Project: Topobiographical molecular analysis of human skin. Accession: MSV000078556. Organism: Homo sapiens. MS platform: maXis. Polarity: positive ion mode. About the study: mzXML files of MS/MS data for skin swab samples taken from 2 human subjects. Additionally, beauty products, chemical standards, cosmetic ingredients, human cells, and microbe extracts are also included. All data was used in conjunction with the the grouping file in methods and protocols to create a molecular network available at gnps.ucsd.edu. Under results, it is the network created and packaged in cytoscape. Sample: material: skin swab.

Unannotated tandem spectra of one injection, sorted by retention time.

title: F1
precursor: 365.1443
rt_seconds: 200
masses: [251.122,363.177,309.162,345.166,266.125,338.888,112.077,149.100,309.034,139.108,251.077,327.144,362.402,166.008,166.082,201.114,329.157,335.096,359.139,349.190,307.177,291.158]
heights: [100,64,60,49,45,45,40,40,40,38,38,38,38,36,36,36,36,36,36,30,28,26]

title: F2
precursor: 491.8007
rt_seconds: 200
masses: [480.802,489.316,483.279,489.815,481.308,483.782,472.289,254.138,261.131,133.088,472.794,131.076,243.148,135.989,350.183,469.233,218.104,241.135,353.716,376.132,462.265,490.269]
heights: [100,87,86,73,44,42,40,34,27,26,24,21,21,20,18,18,18,18,18,18,18,18]

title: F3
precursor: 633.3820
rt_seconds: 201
masses: [630.866,133.085,365.138,631.864,631.162,631.312,193.087,630.814,211.083,255.170,291.110,536.313,134.106,325.116,590.351,299.013,371.236,395.255,103.038,106.054,181.048,194.088]
heights: [100,59,45,36,31,29,27,25,25,25,25,25,24,23,23,22,22,22,21,21,21,21]

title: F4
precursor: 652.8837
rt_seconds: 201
masses: [650.388,650.899,313.163,133.087,644.361,641.876,337.100,482.262,644.858,642.385,217.106,481.257,305.159,338.110,651.321,181.053,394.212,113.062,365.129,437.244,650.537,215.131]
heights: [100,86,80,69,68,57,51,46,46,35,34,34,32,31,31,30,30,26,26,25,25,24]

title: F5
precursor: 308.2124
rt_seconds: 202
masses: [201.114,202.114,129.053,273.169,111.045,183.103,274.173,291.184,163.055,207.121,306.146,117.069,145.054,193.084,130.057,247.177,251.166,91.049,109.100,135.077,147.043,211.008]
heights: [100,33,22,20,19,19,13,12,11,10,10,9,9,9,8,8,8,8,8,8,8,8]

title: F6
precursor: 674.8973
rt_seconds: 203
masses: [672.910,663.898,133.087,666.369,664.392,666.872,365.143,393.209,672.412,177.114,331.167,655.373,383.190,131.086,305.156,337.105,393.731,664.900,666.424,604.746,100.051,366.147]
heights: [100,87,61,58,46,46,38,34,34,29,27,27,26,25,25,24,24,24,23,21,19,19]

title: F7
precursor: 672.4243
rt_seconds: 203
masses: [663.897,133.087,666.376,343.099,666.863,664.398,181.045,349.189,313.165,235.167,481.255,305.160,521.261,95.048,325.089,387.186,127.073,195.121,197.084,223.142,285.176,383.190]
heights: [100,58,47,40,29,28,27,25,24,23,23,22,22,21,21,21,19,19,19,19,19,19]

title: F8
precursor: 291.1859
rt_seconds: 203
masses: [201.111,129.055,273.169,111.044,183.101,202.116,233.076,274.174,101.061,147.119,255.174,98.070,165.090,229.094,135.044,213.034,143.064,268.097,109.067,112.051,145.104,223.086]
heights: [100,44,31,28,19,17,9,9,9,6,6,6,6,6,6,5,5,5,5,5,5,5]

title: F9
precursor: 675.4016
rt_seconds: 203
masses: [672.407,673.414,672.908,181.049,365.136,666.374,481.258,343.098,393.207,663.903,133.087,337.100,655.388,664.396,667.377,569.833,672.320,381.192,672.834,569.320,111.040,327.205]
heights: [100,98,92,60,46,46,45,39,34,31,31,28,27,25,25,24,24,23,23,22,20,20]

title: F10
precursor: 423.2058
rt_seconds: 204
masses: [223.094,224.099,421.190,114.102,398.082,420.206,113.058,147.040,151.038,385.228,219.104,313.042,107.087,157.066,217.154,176.127,212.985,249.142,257.162,290.171,365.105,133.083]
heights: [100,20,9,8,8,8,8,8,8,8,7,7,7,7,7,7,7,7,7,7,7,6]

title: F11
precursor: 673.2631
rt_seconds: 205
masses: [181.050,343.103,331.153,133.087,182.051,663.892,177.107,221.132,325.090,667.369,195.124,344.101,511.199,137.061,305.160,171.064,313.090,200.061,666.357,351.867,485.105,151.041]
heights: [100,39,27,16,16,12,12,12,12,11,10,10,10,10,10,10,9,9,9,8,8,8]

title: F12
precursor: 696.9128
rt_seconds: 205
masses: [694.420,694.925,688.399,685.902,133.088,686.404,393.205,437.226,229.133,245.040,679.362,217.104,135.072,337.107,643.079,689.395,373.168,202.136,215.088,287.145,391.101,149.058]
heights: [100,71,51,41,35,29,23,20,18,18,18,16,15,15,15,15,15,14,14,14,14,13]

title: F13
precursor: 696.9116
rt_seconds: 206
masses: [694.423,694.920,688.897,261.134,437.241,569.321,481.264,459.286,685.902,686.414,695.323,482.251,305.157,438.244,199.095,525.291,591.293,194.881,337.098,175.112,694.353,141.116]
heights: [100,74,50,44,32,30,29,28,26,26,26,25,24,23,22,22,22,21,21,19,19,19]

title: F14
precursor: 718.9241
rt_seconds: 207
masses: [716.937,181.050,716.435,707.927,133.085,525.293,710.399,157.086,710.888,325.094,708.924,393.203,496.916,343.101,673.244,696.372,287.160,344.103,711.398,152.071,222.131,331.161]
heights: [100,79,75,52,42,30,29,28,27,26,26,25,25,24,24,24,23,21,21,19,19,18]

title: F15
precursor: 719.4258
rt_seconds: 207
masses: [716.939,716.440,717.438,343.108,133.086,331.149,710.905,708.450,710.395,673.262,181.052,237.160,368.720,438.179,343.195,500.748,657.383,717.686,182.133,461.961,716.238,717.878]
heights: [100,72,70,42,34,31,26,24,23,22,20,19,19,19,18,18,18,18,17,17,17,17]

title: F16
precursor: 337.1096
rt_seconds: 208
masses: [337.105,335.182,160.076,193.026,214.083,268.977,275.092,279.043,251.077,194.113,214.199,288.103,317.227,107.089,145.099,239.166,283.183,293.108,315.085,317.100,319.270,163.068]
heights: [100,23,6,6,6,6,6,6,6,6,6,6,6,5,5,5,5,5,5,5,5,5]

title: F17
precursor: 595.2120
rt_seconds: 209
masses: [287.092,147.063,449.142,307.188,129.054,288.095,433.149,397.130,153.021,130.057,449.012,263.098,282.164,382.222,593.318,165.090,437.231,137.062,209.081,223.107,238.137,427.035]
heights: [100,32,21,16,16,16,16,13,13,11,10,8,8,8,8,8,8,7,7,7,7,7]

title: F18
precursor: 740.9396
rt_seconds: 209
masses: [740.929,738.452,738.952,739.216,133.088,730.438,733.408,177.112,437.240,393.209,739.295,635.313,697.363,729.942,723.380,695.242,169.086,736.925,205.140,223.118,534.643,569.315]
heights: [100,75,51,34,20,20,20,19,18,17,17,16,14,14,14,13,12,12,12,12,12,12]

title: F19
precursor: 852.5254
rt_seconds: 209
masses: [808.000,107.085,655.679,706.461,273.127,253.057,284.104,149.097,162.997,398.356,400.764,440.217,601.119,728.077,137.060,205.050,375.150,398.995,402.150,495.287,501.959,558.801]
heights: [100,72,53,49,47,42,40,39,39,39,39,39,39,39,37,37,37,37,37,37,37,37]

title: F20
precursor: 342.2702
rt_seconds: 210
masses: [163.075,164.080,105.034,181.051,123.079,131.077,241.181,168.064,141.144,216.007,315.191,325.085,118.037,123.112,151.080,189.056,193.098,209.109,228.030,249.072,253.148,310.091]
heights: [100,29,21,21,18,17,15,14,14,14,14,13,13,13,13,13,13,13,13,13,13,13]

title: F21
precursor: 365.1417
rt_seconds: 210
masses: [365.137,363.181,363.233,189.097,193.159,225.107,241.184,277.107,243.096,111.010,245.153,305.042,128.061,182.082,217.075,271.169,327.209,349.206,280.167,303.189,362.202,215.125]
heights: [100,7,5,5,5,5,5,5,5,4,4,4,4,4,4,4,4,4,4,4,4,4]

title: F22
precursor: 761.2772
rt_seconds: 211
masses: [181.049,343.100,401.159,182.054,199.060,752.941,249.117,751.948,754.437,752.464,177.112,167.069,383.146,107.050,133.089,205.087,402.171,219.098,140.048,283.166,418.157,235.100]
heights: [100,31,29,24,19,16,15,15,14,14,12,12,11,11,11,11,10,10,10,10,10,9]

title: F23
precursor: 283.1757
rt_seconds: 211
masses: [107.049,189.128,223.092,147.078,133.064,108.055,113.100,138.051,227.065,121.065,218.921,109.102,190.132,243.090,123.079,173.130,187.128,223.133,91.051,121.030,149.100,177.132]
heights: [100,30,10,9,8,7,7,7,7,7,7,7,6,6,6,6,6,6,6,6,6,6]

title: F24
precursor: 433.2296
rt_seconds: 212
masses: [307.169,107.050,361.181,131.049,187.111,308.173,349.179,189.125,173.096,144.056,211.107,149.059,157.065,305.152,213.126,319.170,309.174,145.066,201.129,159.080,172.082,151.041]
heights: [100,40,40,34,22,22,21,11,11,10,10,9,9,9,9,8,8,8,7,7,7,6]

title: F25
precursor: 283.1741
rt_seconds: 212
masses: [107.049,189.126,283.170,108.053,147.081,223.095,265.254,119.088,263.065,175.108,114.096,123.126,133.065,219.127,232.035,173.101,197.164,213.167,149.063,149.134,123.086,190.135]
heights: [100,28,21,15,10,7,6,5,5,4,4,4,4,4,4,4,4,4,4,4,3,3]

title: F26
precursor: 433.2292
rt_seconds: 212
masses: [307.169,107.049,361.180,131.051,349.184,308.168,149.057,213.126,187.111,362.180,305.153,379.191,115.051,119.046,121.067,189.127,133.065,203.071,185.056,343.176,131.079,325.182]
heights: [100,36,33,29,22,19,15,14,14,14,12,12,11,11,11,11,10,10,9,8,8,8]

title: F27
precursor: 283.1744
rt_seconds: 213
masses: [107.050,189.126,211.078,190.131,108.052,171.119,197.063,155.087,281.151,219.128,221.118,212.083,101.075,107.074,265.162,125.101,95.089,225.090,242.037,106.904,133.067,181.159]
heights: [100,39,16,13,12,12,12,11,11,9,9,9,8,8,8,8,7,7,7,7,7,7]

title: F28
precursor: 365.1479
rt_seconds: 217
masses: [363.170,275.171,101.059,109.098,167.992,177.124,202.110,260.133,315.227,302.049,180.062,236.101,307.903,308.133,313.183,165.069,309.219,307.150,363.215]
heights: [100,84,69,69,69,69,69,69,69,66,63,63,63,63,63,59,59,53,50]

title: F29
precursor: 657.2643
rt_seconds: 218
masses: [181.050,343.104,344.105,182.052,107.049,153.055,177.115,297.150,199.059,321.146,133.066,349.210,285.188,189.088,235.096,325.090,363.153,339.157,424.173,315.171,322.149,307.185]
heights: [100,42,18,15,14,14,14,13,13,12,11,9,9,9,9,8,8,7,7,7,7,7]

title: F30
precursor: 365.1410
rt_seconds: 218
masses: [155.104,175.135,119.087,328.217,290.144,295.076,358.145,320.088,99.083,123.013,277.154,317.213,348.103,153.125,173.119,327.047,291.197,363.176]
heights: [100,100,96,96,92,92,88,84,80,80,80,80,80,76,76,76,72,60]

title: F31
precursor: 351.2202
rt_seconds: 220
masses: [349.199,174.028,297.111,319.089,249.106,313.056,349.164,210.087,315.198,259.095,151.092,255.053,273.212,159.116,233.187,276.062,283.110,310.269,306.057,333.203]
heights: [100,30,30,30,28,27,27,26,25,24,23,23,23,22,22,22,22,22,21,15]

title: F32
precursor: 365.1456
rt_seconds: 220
masses: [363.175,195.099,345.251,254.047,109.063,339.086,213.031,333.152,339.214,141.123,149.134,273.157,363.215,218.134,243.105,303.191,307.152,363.140]
heights: [100,85,50,48,42,42,40,40,40,38,38,38,38,37,37,37,37,25]

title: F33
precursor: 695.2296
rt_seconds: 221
masses: [389.125,356.092,390.127,313.065,332.083,359.080,391.102,341.064,374.102,331.083,357.081,133.090,355.089,328.099,352.214,569.715,285.070,513.206,124.052,271.156,345.093,495.154]
heights: [100,26,25,22,20,17,14,14,14,13,13,13,12,10,10,9,9,9,9,9,9,9]

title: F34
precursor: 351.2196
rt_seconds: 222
masses: [351.215,349.195,310.182,108.095,317.192,159.121,213.069,177.940,141.116,182.103,211.132,123.079,173.091,199.109,207.139,295.192,331.228,133.103,201.122,263.011,271.179,333.076]
heights: [100,10,4,4,4,3,3,3,3,3,3,3,3,3,3,3,3,3,3,3,3,3]

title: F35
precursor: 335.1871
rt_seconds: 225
masses: [129.084,289.113,319.107,131.086,269.084,137.060,149.057,173.096,185.134,205.129,120.076,150.067,197.080,270.044,333.151,333.206]
heights: [100,96,88,84,84,80,80,80,80,80,76,76,76,76,56,52]

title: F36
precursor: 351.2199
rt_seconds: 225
masses: [260.085,349.197,317.235,218.154,283.157,293.170,330.111]
heights: [100,79,76,72,69,69,66]

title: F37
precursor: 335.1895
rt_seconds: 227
masses: [181.056,222.080,237.975,214.919,259.169,163.157,255.304,257.080,291.121,312.153,149.093,219.095,249.081,149.059,238.042,174.892,253.069,277.114,113.064,144.088,209.975,272.162]
heights: [100,100,96,89,89,85,85,85,85,85,81,81,81,78,78,74,74,74,70,70,70,70]

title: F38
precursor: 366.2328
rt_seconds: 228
masses: [232.104,275.277,211.022,289.048,306.123,339.214,351.174,158.107,209.046,210.067,231.136,335.118,267.040,270.243,135.040,147.043,162.074,263.091,347.215,331.183]
heights: [100,93,89,85,85,85,85,78,78,78,78,78,74,74,70,70,70,70,63,56]

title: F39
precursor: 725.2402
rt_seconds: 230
masses: [419.133,389.087,361.091,390.090,420.137,404.105,371.078,421.138,362.094,346.066,386.101,391.092,405.111,347.075,331.040,335.195,157.099,317.069,358.106,387.110,567.629,347.937]
heights: [100,92,22,18,18,14,13,9,7,7,7,6,5,4,4,4,4,3,3,3,3,3]

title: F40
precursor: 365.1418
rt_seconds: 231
masses: [363.216,363.177,287.202,145.066,120.081,319.129,206.093,158.072,97.974,115.054,119.948]
heights: [100,88,47,46,44,42,39,37,33,33,33]

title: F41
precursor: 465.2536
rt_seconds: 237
masses: [227.126,261.109,463.189,262.116,228.131,145.992,105.033,291.165,429.257,191.109,229.138,408.185,445.237,449.243,121.063,348.215,350.199,391.202,405.038,455.697,307.165]
heights: [100,40,13,13,11,6,6,5,5,5,5,5,5,5,5,5,5,5,5,5,4]

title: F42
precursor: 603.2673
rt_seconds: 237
masses: [365.136,366.136,262.114,261.111,582.530,592.077,199.098,251.090,241.132,215.027,309.181,459.257,438.937,588.339,120.083,515.818,540.276,213.117,416.181,111.117,131.050,137.064]
heights: [100,22,14,13,10,10,9,9,9,8,8,8,8,8,7,7,7,7,7,7,7,7]

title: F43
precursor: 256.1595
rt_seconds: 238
masses: [163.076,105.034,164.080,117.092,106.037,123.044,165.077,239.127,197.010,191.068]
heights: [100,23,13,3,3,2,1,1,1,1]

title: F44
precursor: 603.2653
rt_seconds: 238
masses: [365.135,261.112,366.137,367.140,187.114,338.193,497.981,361.147,143.102,105.066,123.079,167.104,201.049,202.951,245.938,285.114,418.012,448.271,149.100,305.157,354.127,398.189]
heights: [100,29,16,12,12,11,10,9,9,8,8,8,8,8,8,8,8,8,8,8,8,8]

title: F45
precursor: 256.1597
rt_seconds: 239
masses: [163.076,105.034,164.078,106.037,197.015,149.131,215.012,239.127,103.076,117.092,211.025,177.166,191.059,137.095,217.084,134.980,159.131,177.100,178.999,237.119,249.097,165.095]
heights: [100,21,14,4,2,2,2,1,1,1,1,1,1,1,1,1,1,1,1,1,1,1]

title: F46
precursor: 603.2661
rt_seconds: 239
masses: [365.136,366.140,367.138,261.108,178.093,262.107,425.779,453.104,101.117,235.125,254.067,593.573,189.162,259.092,184.991,221.136,355.108,368.220,445.992,532.265,251.185,318.177]
heights: [100,36,21,18,11,11,9,9,8,8,8,8,8,8,7,7,7,7,7,7,7,7]

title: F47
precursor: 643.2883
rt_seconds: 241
masses: [181.049,343.101,199.062,182.053,344.105,153.054,283.167,283.087,325.083,373.181,138.034,315.184,391.190,418.167,201.063,173.004,209.083,349.174,501.180,103.056,121.028,209.135]
heights: [100,39,14,10,8,5,4,4,4,4,4,4,4,4,4,3,3,3,3,3,3,3]

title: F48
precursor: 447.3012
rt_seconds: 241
masses: [433.206,130.078,261.107,173.083,229.152,175.105,204.099,341.113,341.018,151.117,130.050,434.211,445.661,111.040,112.048,161.061,234.181,391.198,425.205,155.071,389.188,215.134]
heights: [100,11,8,8,6,6,6,6,6,5,5,5,5,5,5,5,5,5,5,4,4,4]

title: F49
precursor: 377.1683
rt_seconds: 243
masses: [258.101,295.084,105.033,197.015,277.074,215.024,375.202,179.002,313.099,191.062,160.987,259.102,154.071,257.197,187.068,260.097,370.110,124.047,264.179,209.063,209.126,258.887]
heights: [100,16,8,8,7,7,7,6,6,6,5,5,4,4,4,4,4,3,3,3,3,3]

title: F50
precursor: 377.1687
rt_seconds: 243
masses: [258.101,259.103,295.082,215.022,209.071,233.032,136.058,273.191,141.113,374.653,375.178,193.156,197.010,197.087,226.080,253.034,305.129,345.678,183.119,277.051,313.101,171.030]
heights: [100,11,11,9,6,6,5,5,5,5,5,5,5,5,5,5,5,5,5,5,5,4]

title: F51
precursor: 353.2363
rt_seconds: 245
masses: [351.213,218.005,109.065,147.043,111.048,173.098,123.115,152.057,203.115,239.126,248.056,281.203,336.222,107.086,331.177,337.196]
heights: [100,25,24,24,23,22,21,21,21,21,21,21,21,20,20,20]

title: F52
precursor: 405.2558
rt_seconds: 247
masses: [387.238,217.143,245.138,369.224,388.240,125.096,227.127,107.087,189.111,403.203,172.121,333.166,367.253,143.111,358.115,370.237,97.101,246.141,292.030,141.090,313.133,337.126]
heights: [100,36,31,29,22,16,15,9,9,8,8,7,7,7,7,6,6,6,6,6,6,6]

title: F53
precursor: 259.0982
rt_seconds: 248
masses: [259.097,197.186,129.077,160.990,163.065,257.251,163.040,223.139,243.161]
heights: [100,36,35,35,32,32,29,29,29]

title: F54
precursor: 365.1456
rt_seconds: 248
masses: [222.122,290.165,363.230,123.081,217.110,256.949,226.122,317.160,342.138,137.050,251.156,276.046,135.047,201.117,223.998,363.178,243.098]
heights: [100,96,92,85,85,85,81,81,81,77,77,77,73,73,73,69,58]

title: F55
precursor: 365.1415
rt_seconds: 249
masses: [167.070,150.070,120.089,246.059,341.091,192.143,194.002,246.143,280.074,326.821,221.039,243.099,286.963,362.228,363.236,143.057,257.181,302.156,315.175]
heights: [100,55,52,52,52,50,50,50,50,50,48,48,48,48,48,45,45,45,33]

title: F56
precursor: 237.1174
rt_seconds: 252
masses: [163.076,105.035,115.075,164.078,125.095,198.072,198.094,147.995,203.106,217.101,167.145,197.010,193.975,97.068,106.035]
heights: [100,60,51,11,11,10,10,10,9,8,8,7,7,7,5]

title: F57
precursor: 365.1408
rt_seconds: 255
masses: [365.136,363.129,363.207,277.187,163.073,266.141,147.080,311.194,323.094,91.050,107.041,195.137,278.128,317.124,151.038,243.099,275.102,275.191,304.223,329.208,348.222,207.013]
heights: [100,6,5,5,5,4,4,4,4,4,4,4,4,4,4,4,4,4,4,4,4,3]

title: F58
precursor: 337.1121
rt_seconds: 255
masses: [335.213,185.110,194.127,236.175,319.199,333.076,153.004,194.072]
heights: [100,45,41,39,39,39,37,37]

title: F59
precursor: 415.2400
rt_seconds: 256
masses: [227.127,189.112,125.097,397.220,228.130,399.239,413.215,371.141,171.099,379.246,413.245,108.095,133.090,143.110,370.099,149.020,151.075,123.086,283.123,413.149,101.095,141.111]
heights: [100,77,57,55,37,35,34,31,27,27,27,25,24,23,23,22,21,20,20,20,19,19]

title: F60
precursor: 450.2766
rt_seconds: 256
masses: [415.232,227.129,416.237,245.141,228.131,397.222,246.144,417.240,133.102,171.104,107.086,448.245,398.228,447.280,189.108,215.111,135.077,191.108,209.138,117.068,231.067,353.233]
heights: [100,65,47,38,17,15,13,12,12,12,11,11,10,10,9,9,9,9,9,8,8,8]

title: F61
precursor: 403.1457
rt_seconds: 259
masses: [385.220,278.120,327.083,329.066,314.070,165.051,269.039,260.119,231.121,271.056,315.048,343.048,135.047,183.079,228.051,311.093,137.125,201.111,227.128,256.076,287.054,340.042]
heights: [100,96,85,85,81,77,74,72,68,64,62,62,55,53,53,53,51,49,49,49,49,49]

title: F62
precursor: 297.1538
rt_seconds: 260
masses: [107.050,257.247,133.065,137.129,239.233,276.089,237.215,101.061,131.086,254.165,219.213,106.040,125.037,195.125,256.901,109.102,193.090,249.115,175.108,181.069,210.061,258.072]
heights: [100,26,15,10,10,10,8,7,7,7,7,6,6,6,6,6,6,6,6,6,6,6]

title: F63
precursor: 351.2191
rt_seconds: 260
masses: [233.114,121.065,193.164,235.167,249.065,95.083,109.100,272.221,291.027,331.238,349.235,200.097,295.236,333.199,349.195,317.179]
heights: [100,92,92,92,92,83,83,83,83,83,83,79,79,79,63,58]
